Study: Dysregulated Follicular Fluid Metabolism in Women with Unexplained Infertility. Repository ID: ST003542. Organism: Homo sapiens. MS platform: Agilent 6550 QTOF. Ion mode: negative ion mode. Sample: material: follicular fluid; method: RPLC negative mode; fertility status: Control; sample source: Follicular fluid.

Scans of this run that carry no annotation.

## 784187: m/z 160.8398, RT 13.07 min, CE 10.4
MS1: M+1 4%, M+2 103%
pic 117.006 / 12, pic 118.029 / 18, pic 119.026 / 18, pic 129.865 / 27, pic 143.013 / 9,
pic 143.865 / 9, pic 160.841 / 100

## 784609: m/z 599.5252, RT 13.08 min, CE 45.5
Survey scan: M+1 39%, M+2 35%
pic 111.080 / 39, pic 112.915 / 27, pic 138.925 / 37, pic 142.976 / 34, pic 218.983 / 41,
pic 228.990 / 27, pic 338.991 / 28, pic 364.976 / 25, pic 368.998 / 31, pic 376.981 / 100,
pic 395.988 / 28, pic 414.981 / 25, pic 432.983 / 26, pic 436.969 / 25

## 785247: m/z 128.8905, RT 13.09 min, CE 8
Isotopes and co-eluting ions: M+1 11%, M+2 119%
pic 107.772 / 3, pic 128.891 / 100

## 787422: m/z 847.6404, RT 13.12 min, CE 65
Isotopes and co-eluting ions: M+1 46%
pic 168.041 / 100

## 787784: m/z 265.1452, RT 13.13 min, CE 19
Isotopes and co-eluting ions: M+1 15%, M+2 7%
pic 116.989 / 7, pic 121.028 / 27, pic 147.004 / 8, pic 148.861 / 22, pic 178.987 / 12,
pic 179.033 / 8, pic 204.992 / 12, pic 216.988 / 30, pic 218.983 / 9, pic 225.012 / 6,
pic 226.993 / 10, pic 244.982 / 8, pic 248.976 / 7, pic 265.144 / 100

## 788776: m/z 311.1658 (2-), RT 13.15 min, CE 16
pic 109.015 / 4, pic 142.985 / 5, pic 149.094 / 4, pic 157.366 / 4, pic 183.010 / 20,
pic 244.983 / 5, pic 272.970 / 7, pic 272.996 / 9, pic 290.983 / 5, pic 292.980 / 4,
pic 293.001 / 3, pic 311.165 / 100, pic 313.000 / 8, pic 313.167 / 4

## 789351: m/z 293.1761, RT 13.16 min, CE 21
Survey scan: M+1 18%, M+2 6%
pic 178.992 / 13, pic 183.008 / 13, pic 193.158 / 29, pic 198.993 / 11, pic 228.988 / 27,
pic 234.005 / 13, pic 234.979 / 11, pic 254.984 / 28, pic 255.001 / 15, pic 256.983 / 17,
pic 266.984 / 18, pic 272.991 / 12, pic 274.995 / 16, pic 293.174 / 100

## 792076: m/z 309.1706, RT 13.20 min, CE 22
pic 130.993 / 7, pic 149.094 / 15, pic 178.989 / 6, pic 183.010 / 100, pic 184.015 / 28,
pic 204.988 / 12, pic 228.992 / 6, pic 240.988 / 16, pic 242.984 / 10, pic 268.984 / 14,
pic 270.997 / 11, pic 282.979 / 9, pic 290.984 / 32, pic 309.170 / 24

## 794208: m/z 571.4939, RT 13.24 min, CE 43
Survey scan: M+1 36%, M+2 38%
pic 101.058 / 100, pic 108.990 / 93, pic 143.983 / 69, pic 145.049 / 64, pic 204.968 / 70,
pic 216.988 / 62, pic 296.948 / 63, pic 316.969 / 66, pic 318.979 / 77, pic 336.975 / 65,
pic 364.978 / 90, pic 411.313 / 62, pic 428.970 / 73, pic 454.976 / 66

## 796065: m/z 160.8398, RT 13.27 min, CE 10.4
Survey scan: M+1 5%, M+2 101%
pic 101.020 / 5, pic 118.021 / 4, pic 142.989 / 11, pic 160.840 / 100

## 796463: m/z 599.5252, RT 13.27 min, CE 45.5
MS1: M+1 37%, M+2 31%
pic 124.920 / 70, pic 144.869 / 82, pic 183.074 / 71, pic 287.999 / 69, pic 300.996 / 88,
pic 337.002 / 79, pic 358.992 / 82, pic 370.992 / 75, pic 376.979 / 100, pic 390.978 / 85,
pic 404.974 / 96, pic 409.000 / 91, pic 426.974 / 72, pic 434.980 / 79

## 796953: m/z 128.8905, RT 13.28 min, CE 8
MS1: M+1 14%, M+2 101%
pic 109.001 / 26, pic 128.891 / 100

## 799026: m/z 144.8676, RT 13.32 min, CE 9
pic 102.034 / 13, pic 144.867 / 100

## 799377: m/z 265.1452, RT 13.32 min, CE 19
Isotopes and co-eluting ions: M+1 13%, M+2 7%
pic 116.994 / 8, pic 121.028 / 16, pic 142.990 / 12, pic 146.863 / 9, pic 147.007 / 25,
pic 178.990 / 15, pic 186.872 / 8, pic 190.994 / 7, pic 216.980 / 19, pic 244.980 / 11,
pic 246.980 / 8, pic 246.996 / 10, pic 248.986 / 12, pic 265.144 / 100

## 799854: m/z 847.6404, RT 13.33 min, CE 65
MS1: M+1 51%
pic 168.041 / 100, pic 169.043 / 4

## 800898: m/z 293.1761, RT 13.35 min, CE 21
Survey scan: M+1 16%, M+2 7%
pic 128.993 / 13, pic 136.087 / 21, pic 178.990 / 28, pic 185.001 / 12, pic 232.980 / 12,
pic 234.965 / 13, pic 234.993 / 11, pic 244.981 / 16, pic 254.983 / 17, pic 256.975 / 13,
pic 266.981 / 27, pic 272.992 / 11, pic 276.987 / 10, pic 293.175 / 100

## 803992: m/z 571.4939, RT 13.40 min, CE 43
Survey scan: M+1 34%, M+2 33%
pic 111.006 / 68, pic 198.975 / 73, pic 202.988 / 81, pic 212.006 / 67, pic 288.995 / 81,
pic 292.992 / 63, pic 305.018 / 68, pic 319.976 / 72, pic 343.004 / 100, pic 394.976 / 68,
pic 401.999 / 81, pic 407.951 / 69, pic 416.954 / 69, pic 514.943 / 84

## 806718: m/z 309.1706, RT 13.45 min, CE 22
pic 122.975 / 10, pic 149.095 / 14, pic 183.009 / 100, pic 184.018 / 24, pic 202.995 / 13,
pic 204.989 / 27, pic 240.991 / 9, pic 242.987 / 16, pic 244.980 / 8, pic 268.978 / 9,
pic 270.999 / 9, pic 290.987 / 23, pic 292.983 / 8, pic 309.171 / 39

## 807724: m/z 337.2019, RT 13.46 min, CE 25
pic 116.994 / 16, pic 183.010 / 100, pic 184.017 / 14, pic 204.987 / 13, pic 216.989 / 22,
pic 232.980 / 11, pic 240.987 / 11, pic 254.985 / 26, pic 266.986 / 10, pic 278.981 / 20,
pic 290.984 / 14, pic 298.990 / 13, pic 316.981 / 13, pic 318.978 / 12

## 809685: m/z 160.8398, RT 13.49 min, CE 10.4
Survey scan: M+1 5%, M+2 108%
pic 160.837 / 100, pic 160.879 / 3

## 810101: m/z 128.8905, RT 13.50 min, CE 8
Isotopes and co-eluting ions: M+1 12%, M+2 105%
pic 128.889 / 100, pic 128.922 / 3, pic 128.993 / 17

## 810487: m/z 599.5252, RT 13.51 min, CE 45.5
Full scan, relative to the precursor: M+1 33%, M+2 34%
pic 125.868 / 52, pic 142.989 / 52, pic 160.839 / 55, pic 170.988 / 64, pic 187.095 / 100,
pic 224.062 / 53, pic 266.986 / 63, pic 314.987 / 72, pic 338.985 / 50, pic 340.982 / 83,
pic 376.928 / 68, pic 382.989 / 46, pic 396.985 / 55, pic 418.970 / 54

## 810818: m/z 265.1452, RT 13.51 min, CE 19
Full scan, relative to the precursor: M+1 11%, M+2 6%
pic 121.025 / 12, pic 146.984 / 12, pic 147.007 / 25, pic 148.861 / 10, pic 178.985 / 15,
pic 204.989 / 11, pic 206.981 / 12, pic 216.985 / 41, pic 226.992 / 14, pic 228.989 / 11,
pic 244.998 / 10, pic 246.998 / 17, pic 248.991 / 11, pic 265.145 / 100

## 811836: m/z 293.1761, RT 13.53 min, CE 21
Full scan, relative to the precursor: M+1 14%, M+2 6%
pic 116.995 / 17, pic 130.990 / 9, pic 140.995 / 13, pic 145.990 / 11, pic 178.991 / 12,
pic 216.987 / 12, pic 226.992 / 10, pic 228.982 / 15, pic 234.995 / 9, pic 248.993 / 19,
pic 254.986 / 18, pic 256.986 / 17, pic 274.985 / 9, pic 293.177 / 100

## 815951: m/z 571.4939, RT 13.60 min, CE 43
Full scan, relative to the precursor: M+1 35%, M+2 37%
pic 144.867 / 64, pic 146.866 / 54, pic 173.079 / 46, pic 189.872 / 53, pic 204.988 / 45,
pic 228.962 / 45, pic 242.986 / 56, pic 264.989 / 61, pic 267.004 / 49, pic 342.975 / 48,
pic 347.955 / 46, pic 350.984 / 53, pic 390.984 / 100, pic 392.966 / 46

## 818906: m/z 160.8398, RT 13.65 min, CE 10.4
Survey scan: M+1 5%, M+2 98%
pic 115.044 / 2, pic 142.988 / 14, pic 160.838 / 100

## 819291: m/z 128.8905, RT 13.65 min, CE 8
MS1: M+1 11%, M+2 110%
pic 100.913 / 20, pic 128.890 / 100

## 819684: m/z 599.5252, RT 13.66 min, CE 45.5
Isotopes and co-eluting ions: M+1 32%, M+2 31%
pic 108.990 / 67, pic 214.983 / 62, pic 326.979 / 80, pic 328.010 / 63, pic 328.984 / 100,
pic 352.981 / 70, pic 364.983 / 69, pic 371.986 / 65, pic 376.969 / 90, pic 388.995 / 65,
pic 398.988 / 92, pic 409.015 / 61, pic 426.976 / 89, pic 500.967 / 74

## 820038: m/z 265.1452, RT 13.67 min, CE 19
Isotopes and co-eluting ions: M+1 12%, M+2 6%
pic 105.071 / 11, pic 119.010 / 10, pic 121.028 / 26, pic 128.994 / 11, pic 137.020 / 9,
pic 146.863 / 12, pic 147.006 / 16, pic 148.861 / 23, pic 168.869 / 9, pic 179.031 / 11,
pic 179.999 / 13, pic 216.986 / 28, pic 244.979 / 10, pic 265.144 / 100

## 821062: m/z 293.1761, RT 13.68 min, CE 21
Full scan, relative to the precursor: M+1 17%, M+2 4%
pic 176.993 / 7, pic 178.992 / 8, pic 193.147 / 7, pic 196.973 / 7, pic 216.987 / 8,
pic 228.988 / 17, pic 234.980 / 8, pic 252.988 / 18, pic 254.986 / 21, pic 266.984 / 13,
pic 272.993 / 9, pic 276.986 / 13, pic 277.002 / 7, pic 293.177 / 100

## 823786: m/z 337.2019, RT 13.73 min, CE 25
pic 116.995 / 23, pic 183.011 / 100, pic 184.017 / 19, pic 216.987 / 19, pic 236.986 / 12,
pic 254.983 / 33, pic 268.983 / 13, pic 278.986 / 22, pic 290.982 / 23, pic 296.994 / 16,
pic 316.983 / 22, pic 318.976 / 18, pic 320.978 / 13, pic 337.202 / 20

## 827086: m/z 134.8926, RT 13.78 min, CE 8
pic 100.926 / 34, pic 101.923 / 47, pic 107.035 / 20, pic 114.976 / 22, pic 116.980 / 9,
pic 134.893 / 100

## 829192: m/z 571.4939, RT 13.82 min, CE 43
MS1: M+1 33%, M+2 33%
pic 180.992 / 59, pic 240.026 / 68, pic 242.986 / 55, pic 254.980 / 46, pic 259.995 / 48,
pic 284.998 / 43, pic 296.991 / 67, pic 314.987 / 52, pic 348.988 / 100, pic 362.979 / 65,
pic 368.996 / 61, pic 389.975 / 43, pic 428.977 / 47, pic 430.978 / 48

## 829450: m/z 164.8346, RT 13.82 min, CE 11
pic 114.996 / 15, pic 116.964 / 26, pic 116.995 / 15, pic 118.001 / 9, pic 128.993 / 9,
pic 132.865 / 10, pic 137.930 / 9, pic 138.991 / 11, pic 144.974 / 3, pic 148.890 / 11,
pic 164.834 / 100

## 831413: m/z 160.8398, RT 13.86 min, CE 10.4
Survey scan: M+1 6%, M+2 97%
pic 118.024 / 11, pic 118.998 / 10, pic 119.014 / 7, pic 120.989 / 10, pic 122.998 / 19,
pic 160.841 / 100

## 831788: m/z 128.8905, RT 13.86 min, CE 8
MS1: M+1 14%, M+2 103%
pic 128.875 / 14, pic 128.890 / 100, pic 128.995 / 21, pic 129.011 / 19, pic 129.026 / 4

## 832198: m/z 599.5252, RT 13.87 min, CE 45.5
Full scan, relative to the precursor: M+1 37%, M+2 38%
pic 125.096 / 53, pic 144.868 / 79, pic 210.793 / 71, pic 244.965 / 55, pic 254.768 / 100,
pic 256.979 / 62, pic 319.985 / 61, pic 326.983 / 74, pic 335.010 / 51, pic 345.014 / 52,
pic 352.984 / 73, pic 386.983 / 73, pic 390.979 / 68, pic 392.976 / 58

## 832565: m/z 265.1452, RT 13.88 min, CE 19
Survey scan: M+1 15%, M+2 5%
pic 107.025 / 6, pic 116.995 / 10, pic 121.029 / 21, pic 146.866 / 10, pic 147.006 / 11,
pic 148.862 / 10, pic 178.990 / 10, pic 206.008 / 6, pic 206.984 / 7, pic 216.989 / 19,
pic 228.989 / 6, pic 244.986 / 8, pic 248.994 / 8, pic 265.146 / 100

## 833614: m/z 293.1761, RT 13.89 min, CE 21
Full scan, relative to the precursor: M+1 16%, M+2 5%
pic 123.006 / 11, pic 180.987 / 12, pic 182.997 / 8, pic 188.996 / 10, pic 228.985 / 20,
pic 230.985 / 11, pic 243.980 / 8, pic 244.978 / 8, pic 251.980 / 10, pic 254.985 / 14,
pic 256.981 / 22, pic 266.978 / 8, pic 276.988 / 10, pic 293.176 / 100

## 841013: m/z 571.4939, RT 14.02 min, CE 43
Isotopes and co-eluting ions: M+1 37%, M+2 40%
pic 121.008 / 47, pic 144.870 / 100, pic 146.865 / 98, pic 148.862 / 55, pic 166.093 / 43,
pic 173.804 / 40, pic 241.214 / 53, pic 268.007 / 52, pic 334.984 / 44, pic 341.038 / 44,
pic 349.980 / 48, pic 359.980 / 46, pic 494.007 / 50, pic 504.964 / 42

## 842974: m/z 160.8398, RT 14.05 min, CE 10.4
pic 118.033 / 12, pic 119.011 / 24, pic 121.008 / 25, pic 140.998 / 14, pic 142.989 / 10,
pic 160.840 / 100

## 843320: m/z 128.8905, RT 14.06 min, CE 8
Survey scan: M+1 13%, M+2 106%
pic 109.002 / 15, pic 128.890 / 100

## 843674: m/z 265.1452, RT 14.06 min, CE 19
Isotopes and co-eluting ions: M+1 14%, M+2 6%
pic 116.995 / 16, pic 121.028 / 20, pic 129.993 / 7, pic 137.002 / 10, pic 146.864 / 10,
pic 147.007 / 18, pic 154.991 / 10, pic 178.995 / 9, pic 179.035 / 9, pic 216.990 / 18,
pic 228.987 / 10, pic 244.985 / 17, pic 246.998 / 11, pic 265.145 / 100

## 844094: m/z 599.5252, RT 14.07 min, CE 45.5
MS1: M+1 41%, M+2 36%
pic 125.092 / 36, pic 171.003 / 33, pic 204.978 / 28, pic 216.988 / 29, pic 229.004 / 29,
pic 250.991 / 30, pic 254.980 / 33, pic 259.188 / 29, pic 356.999 / 41, pic 364.981 / 35,
pic 376.979 / 58, pic 378.978 / 30, pic 396.991 / 100, pic 404.962 / 27

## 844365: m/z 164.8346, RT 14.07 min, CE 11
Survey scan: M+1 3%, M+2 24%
pic 101.016 / 8, pic 114.993 / 10, pic 116.994 / 100, pic 120.937 / 6, pic 120.990 / 36,
pic 121.013 / 9, pic 121.029 / 7, pic 142.981 / 18, pic 164.834 / 74

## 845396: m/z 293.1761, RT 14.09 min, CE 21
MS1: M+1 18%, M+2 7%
pic 192.114 / 18, pic 197.002 / 17, pic 226.992 / 16, pic 228.986 / 22, pic 234.976 / 22,
pic 235.000 / 15, pic 242.984 / 17, pic 248.994 / 28, pic 252.987 / 16, pic 254.992 / 24,
pic 256.980 / 25, pic 266.983 / 16, pic 274.990 / 15, pic 293.177 / 100

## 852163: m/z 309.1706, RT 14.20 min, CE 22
pic 118.992 / 6, pic 149.093 / 13, pic 158.988 / 6, pic 178.993 / 9, pic 183.010 / 100,
pic 184.017 / 18, pic 185.004 / 6, pic 204.989 / 20, pic 205.992 / 6, pic 240.986 / 15,
pic 242.984 / 9, pic 282.977 / 6, pic 290.983 / 23, pic 309.173 / 31

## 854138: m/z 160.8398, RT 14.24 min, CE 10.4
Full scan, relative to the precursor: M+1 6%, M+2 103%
pic 111.005 / 19, pic 118.032 / 4, pic 119.012 / 4, pic 142.989 / 7, pic 160.841 / 100

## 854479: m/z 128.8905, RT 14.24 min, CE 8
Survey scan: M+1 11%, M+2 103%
pic 114.906 / 15, pic 114.930 / 3, pic 128.890 / 100

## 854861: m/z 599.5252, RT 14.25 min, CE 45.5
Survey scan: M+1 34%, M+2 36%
pic 142.988 / 74, pic 144.870 / 81, pic 145.053 / 61, pic 146.866 / 63, pic 156.019 / 67,
pic 264.989 / 75, pic 266.980 / 62, pic 284.971 / 71, pic 326.984 / 74, pic 351.008 / 61,
pic 364.973 / 100, pic 376.987 / 73, pic 399.007 / 61, pic 402.989 / 75

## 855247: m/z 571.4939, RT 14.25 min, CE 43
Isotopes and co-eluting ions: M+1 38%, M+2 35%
pic 137.090 / 68, pic 144.871 / 100, pic 146.842 / 70, pic 146.866 / 68, pic 171.101 / 94,
pic 199.019 / 68, pic 276.927 / 59, pic 327.006 / 82, pic 350.980 / 68, pic 369.006 / 87,
pic 369.994 / 69, pic 388.979 / 78, pic 413.938 / 62, pic 514.972 / 60

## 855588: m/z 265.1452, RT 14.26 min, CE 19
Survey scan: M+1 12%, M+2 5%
pic 116.994 / 14, pic 118.987 / 7, pic 120.988 / 7, pic 121.027 / 9, pic 146.864 / 13,
pic 147.007 / 12, pic 148.860 / 16, pic 153.014 / 7, pic 178.989 / 10, pic 179.034 / 12,
pic 216.988 / 22, pic 226.990 / 7, pic 247.000 / 7, pic 265.144 / 100

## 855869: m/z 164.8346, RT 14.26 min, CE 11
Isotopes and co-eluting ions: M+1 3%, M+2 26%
pic 108.007 / 10, pic 116.968 / 18, pic 116.997 / 14, pic 134.889 / 13, pic 146.993 / 11,
pic 164.833 / 100

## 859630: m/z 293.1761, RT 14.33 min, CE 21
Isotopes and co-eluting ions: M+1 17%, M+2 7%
pic 130.992 / 25, pic 140.991 / 17, pic 178.991 / 16, pic 180.988 / 19, pic 204.987 / 18,
pic 242.984 / 16, pic 244.985 / 16, pic 253.004 / 19, pic 254.979 / 26, pic 255.003 / 22,
pic 272.979 / 15, pic 274.996 / 26, pic 276.987 / 19, pic 293.177 / 100

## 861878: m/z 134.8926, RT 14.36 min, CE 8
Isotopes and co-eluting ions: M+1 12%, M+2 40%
pic 100.922 / 5, pic 108.021 / 3, pic 115.998 / 1, pic 134.893 / 100

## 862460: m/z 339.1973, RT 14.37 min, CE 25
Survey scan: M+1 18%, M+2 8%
pic 183.010 / 58, pic 184.019 / 9, pic 194.985 / 8, pic 216.987 / 9, pic 231.002 / 9,
pic 236.999 / 13, pic 254.983 / 10, pic 278.987 / 25, pic 280.985 / 13, pic 282.978 / 11,
pic 300.988 / 10, pic 320.993 / 9, pic 322.982 / 8, pic 339.197 / 100

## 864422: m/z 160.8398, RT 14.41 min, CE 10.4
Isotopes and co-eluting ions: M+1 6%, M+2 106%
pic 114.982 / 6, pic 140.994 / 27, pic 160.838 / 100

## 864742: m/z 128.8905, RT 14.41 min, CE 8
pic 113.923 / 10, pic 128.890 / 100

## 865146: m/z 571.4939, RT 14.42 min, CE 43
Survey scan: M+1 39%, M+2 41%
pic 111.055 / 52, pic 128.997 / 58, pic 144.869 / 54, pic 146.853 / 59, pic 150.878 / 62,
pic 169.086 / 100, pic 185.057 / 74, pic 228.987 / 54, pic 258.975 / 83, pic 264.984 / 73,
pic 310.996 / 58, pic 316.999 / 51, pic 376.981 / 79, pic 454.976 / 59

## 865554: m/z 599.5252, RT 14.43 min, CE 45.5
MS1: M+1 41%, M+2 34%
pic 138.917 / 60, pic 144.866 / 86, pic 179.011 / 81, pic 192.990 / 68, pic 221.116 / 61,
pic 256.980 / 82, pic 304.988 / 62, pic 353.004 / 93, pic 414.955 / 100, pic 416.997 / 81,
pic 436.982 / 62, pic 440.985 / 59, pic 470.981 / 70, pic 500.972 / 90

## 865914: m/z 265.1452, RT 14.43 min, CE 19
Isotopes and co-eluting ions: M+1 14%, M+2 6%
pic 121.028 / 15, pic 130.988 / 10, pic 146.863 / 17, pic 150.862 / 8, pic 158.981 / 9,
pic 178.989 / 12, pic 179.009 / 12, pic 204.992 / 15, pic 206.984 / 9, pic 216.989 / 30,
pic 226.988 / 9, pic 244.983 / 11, pic 248.992 / 12, pic 265.146 / 100

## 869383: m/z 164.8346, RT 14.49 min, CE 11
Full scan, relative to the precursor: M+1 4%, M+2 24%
pic 108.021 / 30, pic 115.002 / 23, pic 116.996 / 73, pic 120.938 / 44, pic 121.028 / 30,
pic 122.878 / 4, pic 133.947 / 19, pic 144.990 / 16, pic 164.833 / 100

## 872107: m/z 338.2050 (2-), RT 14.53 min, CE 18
pic 183.012 / 100, pic 216.989 / 28, pic 236.988 / 26, pic 254.984 / 66, pic 278.987 / 56,
pic 298.988 / 22, pic 300.988 / 25, pic 318.984 / 54, pic 320.979 / 35, pic 340.198 / 93,
pic 340.979 / 51, pic 341.001 / 33, pic 341.179 / 27, pic 341.204 / 24

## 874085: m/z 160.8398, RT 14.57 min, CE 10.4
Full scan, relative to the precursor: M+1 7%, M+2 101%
pic 118.027 / 20, pic 121.009 / 7, pic 140.990 / 14, pic 142.990 / 7, pic 160.841 / 100

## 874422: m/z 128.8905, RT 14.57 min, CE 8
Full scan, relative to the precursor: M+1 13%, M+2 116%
pic 104.992 / 16, pic 128.891 / 100

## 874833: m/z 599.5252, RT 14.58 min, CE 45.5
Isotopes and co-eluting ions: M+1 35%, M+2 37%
pic 111.078 / 46, pic 114.915 / 48, pic 146.867 / 88, pic 187.097 / 100, pic 204.986 / 48,
pic 205.007 / 44, pic 314.990 / 38, pic 376.944 / 52, pic 376.977 / 67, pic 396.984 / 53,
pic 397.995 / 41, pic 408.992 / 42, pic 462.974 / 40, pic 482.975 / 42

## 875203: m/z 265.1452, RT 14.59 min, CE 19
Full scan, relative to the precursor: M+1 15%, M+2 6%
pic 107.050 / 12, pic 121.028 / 8, pic 144.866 / 8, pic 148.864 / 9, pic 154.993 / 13,
pic 178.990 / 10, pic 180.987 / 11, pic 197.000 / 8, pic 206.980 / 12, pic 216.988 / 21,
pic 226.992 / 12, pic 244.988 / 8, pic 246.994 / 13, pic 265.144 / 100

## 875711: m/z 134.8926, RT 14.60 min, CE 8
pic 100.088 / 2, pic 100.923 / 35, pic 116.979 / 9, pic 134.892 / 100

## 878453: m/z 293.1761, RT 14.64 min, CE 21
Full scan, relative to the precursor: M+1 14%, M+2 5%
pic 116.995 / 10, pic 118.995 / 11, pic 178.992 / 9, pic 192.116 / 11, pic 193.126 / 10,
pic 193.156 / 25, pic 228.986 / 28, pic 232.963 / 11, pic 234.992 / 10, pic 242.982 / 11,
pic 246.983 / 11, pic 254.991 / 18, pic 266.979 / 9, pic 293.176 / 100

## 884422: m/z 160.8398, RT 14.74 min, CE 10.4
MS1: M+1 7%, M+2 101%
pic 116.919 / 15, pic 118.029 / 9, pic 125.868 / 15, pic 142.985 / 7, pic 160.842 / 100

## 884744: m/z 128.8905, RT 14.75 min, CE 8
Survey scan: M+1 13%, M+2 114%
pic 128.859 / 2, pic 128.891 / 100, pic 128.989 / 29, pic 129.009 / 28

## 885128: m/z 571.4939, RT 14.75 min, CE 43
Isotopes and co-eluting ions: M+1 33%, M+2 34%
pic 111.081 / 59, pic 144.868 / 49, pic 146.866 / 63, pic 187.095 / 53, pic 241.084 / 61,
pic 285.040 / 57, pic 296.973 / 55, pic 338.990 / 43, pic 350.984 / 55, pic 364.980 / 100,
pic 396.951 / 60, pic 420.989 / 61, pic 428.963 / 61, pic 443.977 / 65

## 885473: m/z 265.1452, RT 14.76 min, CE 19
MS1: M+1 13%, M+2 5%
pic 146.865 / 9, pic 147.010 / 9, pic 150.861 / 7, pic 154.991 / 7, pic 160.972 / 7,
pic 178.991 / 15, pic 179.033 / 7, pic 216.987 / 18, pic 218.983 / 7, pic 226.992 / 9,
pic 244.966 / 7, pic 244.983 / 10, pic 248.977 / 6, pic 265.145 / 100

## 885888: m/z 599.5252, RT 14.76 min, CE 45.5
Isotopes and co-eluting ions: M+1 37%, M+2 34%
pic 125.092 / 97, pic 144.870 / 63, pic 158.955 / 58, pic 170.982 / 52, pic 236.992 / 53,
pic 250.986 / 58, pic 266.987 / 73, pic 302.017 / 56, pic 326.983 / 51, pic 350.991 / 54,
pic 352.985 / 61, pic 376.984 / 69, pic 388.976 / 100, pic 412.979 / 76

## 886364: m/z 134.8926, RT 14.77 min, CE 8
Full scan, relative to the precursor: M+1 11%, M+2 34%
pic 100.066 / 1, pic 100.903 / 7, pic 100.922 / 10, pic 101.925 / 2, pic 116.994 / 11,
pic 118.893 / 30, pic 134.891 / 100

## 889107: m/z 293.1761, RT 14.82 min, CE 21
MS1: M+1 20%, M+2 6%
pic 128.998 / 18, pic 130.987 / 14, pic 178.987 / 17, pic 193.154 / 17, pic 199.998 / 14,
pic 214.993 / 13, pic 226.989 / 27, pic 228.989 / 26, pic 242.983 / 23, pic 254.989 / 35,
pic 266.931 / 15, pic 266.985 / 21, pic 272.996 / 15, pic 293.175 / 100

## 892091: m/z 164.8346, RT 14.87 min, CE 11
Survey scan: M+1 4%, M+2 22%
pic 107.047 / 54, pic 116.003 / 13, pic 116.994 / 59, pic 121.017 / 19, pic 130.863 / 14,
pic 135.041 / 37, pic 136.893 / 10, pic 164.833 / 100

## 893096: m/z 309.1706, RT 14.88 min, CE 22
pic 149.095 / 21, pic 178.992 / 11, pic 183.010 / 100, pic 184.016 / 22, pic 204.987 / 20,
pic 216.989 / 14, pic 240.988 / 18, pic 242.986 / 10, pic 244.984 / 17, pic 250.995 / 9,
pic 270.994 / 11, pic 272.981 / 16, pic 290.985 / 30, pic 309.173 / 39

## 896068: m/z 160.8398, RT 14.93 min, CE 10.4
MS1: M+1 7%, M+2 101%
pic 123.040 / 19, pic 142.994 / 31, pic 160.840 / 100

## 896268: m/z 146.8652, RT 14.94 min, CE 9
pic 128.993 / 14, pic 146.865 / 100

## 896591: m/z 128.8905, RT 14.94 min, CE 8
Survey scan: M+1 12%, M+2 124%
pic 128.870 / 27, pic 128.890 / 100, pic 128.993 / 65

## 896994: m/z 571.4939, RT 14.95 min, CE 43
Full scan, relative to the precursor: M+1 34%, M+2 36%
pic 146.866 / 100, pic 302.985 / 80, pic 311.033 / 69, pic 318.985 / 91, pic 326.984 / 92,
pic 340.975 / 73, pic 341.979 / 75, pic 342.991 / 66, pic 346.951 / 82, pic 350.992 / 68,
pic 383.008 / 71, pic 390.972 / 76, pic 402.987 / 68, pic 426.985 / 67

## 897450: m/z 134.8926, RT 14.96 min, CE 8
pic 100.926 / 16, pic 108.018 / 11, pic 114.992 / 5, pic 117.014 / 5, pic 134.894 / 100

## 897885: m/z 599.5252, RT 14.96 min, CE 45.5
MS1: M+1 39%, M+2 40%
pic 111.006 / 50, pic 144.869 / 100, pic 187.095 / 100, pic 258.767 / 40, pic 291.775 / 40,
pic 320.998 / 44, pic 333.929 / 45, pic 338.998 / 40, pic 376.985 / 55, pic 396.985 / 42,
pic 424.970 / 41, pic 436.999 / 65, pic 447.004 / 41, pic 522.979 / 55

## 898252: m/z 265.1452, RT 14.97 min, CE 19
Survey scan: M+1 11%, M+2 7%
pic 116.994 / 11, pic 121.028 / 17, pic 147.009 / 12, pic 148.862 / 14, pic 150.860 / 8,
pic 178.990 / 8, pic 180.985 / 10, pic 182.988 / 10, pic 206.979 / 9, pic 216.988 / 35,
pic 228.989 / 12, pic 244.981 / 12, pic 245.004 / 8, pic 265.143 / 100

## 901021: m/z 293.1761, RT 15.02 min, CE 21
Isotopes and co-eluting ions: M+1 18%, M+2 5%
pic 112.043 / 17, pic 128.995 / 16, pic 136.088 / 16, pic 150.995 / 20, pic 178.989 / 23,
pic 226.991 / 25, pic 228.985 / 34, pic 230.984 / 22, pic 244.983 / 28, pic 246.988 / 17,
pic 252.988 / 24, pic 254.985 / 28, pic 266.982 / 36, pic 293.174 / 100

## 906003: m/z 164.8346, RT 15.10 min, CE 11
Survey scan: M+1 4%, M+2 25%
pic 108.003 / 36, pic 114.996 / 26, pic 116.995 / 68, pic 120.935 / 24, pic 121.028 / 27,
pic 121.896 / 12, pic 125.006 / 25, pic 129.868 / 46, pic 164.835 / 100

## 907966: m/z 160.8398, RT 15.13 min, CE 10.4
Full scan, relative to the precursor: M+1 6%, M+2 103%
pic 100.032 / 19, pic 109.041 / 17, pic 118.025 / 13, pic 119.006 / 36, pic 133.014 / 12,
pic 142.985 / 26, pic 160.839 / 100

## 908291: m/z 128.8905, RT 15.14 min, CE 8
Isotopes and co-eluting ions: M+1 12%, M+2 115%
pic 127.361 / 4, pic 128.889 / 100

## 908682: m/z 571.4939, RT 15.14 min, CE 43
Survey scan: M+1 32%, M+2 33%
pic 144.868 / 45, pic 146.865 / 100, pic 166.988 / 26, pic 168.987 / 35, pic 216.991 / 28,
pic 229.007 / 38, pic 282.997 / 26, pic 285.987 / 31, pic 325.990 / 46, pic 356.996 / 28,
pic 372.987 / 28, pic 426.999 / 34, pic 431.989 / 31, pic 434.941 / 27

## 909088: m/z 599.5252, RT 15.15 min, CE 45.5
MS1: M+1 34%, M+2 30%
pic 125.095 / 77, pic 129.888 / 69, pic 144.871 / 88, pic 146.863 / 88, pic 148.860 / 99,
pic 206.982 / 52, pic 221.108 / 66, pic 223.000 / 72, pic 326.984 / 62, pic 328.973 / 57,
pic 340.982 / 100, pic 396.992 / 75, pic 400.986 / 73, pic 436.948 / 89
